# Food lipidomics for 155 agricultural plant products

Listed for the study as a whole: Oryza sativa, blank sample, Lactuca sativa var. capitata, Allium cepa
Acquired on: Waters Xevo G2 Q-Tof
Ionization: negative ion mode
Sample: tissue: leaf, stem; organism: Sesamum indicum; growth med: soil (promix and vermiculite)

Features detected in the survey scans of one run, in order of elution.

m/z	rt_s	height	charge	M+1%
136.861	25	3.3e2	-	-
547.339	25	1.6e2	-	-
214.879	26	1.8e2	-	-
144.882	26	3.0e2	-	-
162.984	26	2.1e2	-	-
503.340	26	2.6e2	-	-
624.196	26	1.4e2	-	-
385.092	26	3.9e2	-	-
621.188	26	3.4e2	-	-
206.115	26	2.8e2	-	-
162.839	26	1.8e2	-	-
333.075	27	3.1e2	-	-
123.057	27	1.9e2	-	-
206.118	27	3.1e2	-	-
119.029	27	1.4e2	-	-
136.053	27	1.2e2	-	-
623.188	27	6.3e2	-	-
206.971	27	3.2e2	-	-
109.040	27	2.9e2	-	-
320.706	27	1.4e2	-	-
222.793	28	1.3e2	-	-
211.092	28	1.1e2	-	-
255.822	28	1.4e2	-	-
621.197	28	1.2e2	-	-
187.863	29	3.3e2	-	-
479.119	29	1.7e2	-	-
111.009	29	1.7e2	-	-
322.718	29	2.3e2	-	-
314.075	29	2.0e2	-	-
319.101	30	2.3e2	-	-
680.410	30	2.1e2	-	-
321.117	30	3.2e2	-	-
132.865	30	1.3e2	-	-
333.078	30	2.7e2	-	-
106.042	30	2.2e2	-	-
335.089	30	1.8e2	-	-
191.018	31	3.4e2	-	-
255.826	31	2.5e2	-	-
507.301	31	1.8e2	-	-
220.850	31	1.6e2	-	-
385.097	31	3.6e2	-	-
197.811	31	2.3e2	-	-
162.839	31	2.1e2	-	-
321.110	31	2.0e2	-	-
121.043	31	1.7e2	-	-
137.013	31	1.2e2	-	-
313.076	32	5.3e2	-	-
547.334	32	1.2e2	-	-
109.040	32	4.5e2	-	-
679.414	32	3.9e2	-	-
210.949	32	4.2e2	-	-
507.292	32	2.2e2	-	-
319.095	32	1.3e2	-	-
503.337	32	6.1e2	-	-
504.345	32	4.2e2	-	-
191.020	33	5.5e2	-	-
111.010	33	2.3e2	-	-
261.893	33	2.5e2	-	-
321.122	33	2.5e2	-	-
125.877	33	1.2e2	-	-
320.718	33	5.4e2	-	-
255.821	33	2.9e2	-	-
162.838	33	1.6e2	-	-
385.100	33	2.9e2	-	-
107.028	33	2.2e2	-	-
223.837	33	1.2e2	-	-
679.405	34	1.6e2	-	-
144.881	34	2.2e2	-	-
221.843	34	6.4e2	-	-
399.929	34	2.0e2	-	-
134.866	34	1.7e2	-	-
142.881	34	1.9e2	-	-
478.117	35	4.1e2	-	-
206.973	35	4.8e2	-	-
107.023	35	1.8e2	-	-
132.871	35	2.2e2	-	-
121.043	36	2.8e2	-	-
178.978	36	1.7e2	-	-
320.717	36	4.1e2	-	-
639.157	36	1.5e2	-	-
199.946	36	1.9e2	-	-
133.014	36	1.8e2	-	-
158.977	36	2.7e2	-	-
133.047	36	2.1e2	-	-
125.876	36	1.1e2	-	-
621.183	37	2.7e2	-	-
162.837	37	2.3e2	-	-
195.812	37	1.9e2	-	-
589.329	37	2.7e2	-	-
217.851	37	1.1e2	-	-
114.999	38	2.3e2	-	-
252.996	38	1.8e2	-	-
134.037	38	1.5e2	-	-
191.024	39	4.8e2	-	-
134.865	39	2.9e2	-	-
155.954	39	1.4e2	-	-
199.807	39	3.9e2	-	-
107.021	39	2.4e2	-	-
111.008	39	2.3e2	-	-
341.914	39	1.7e2	-	-
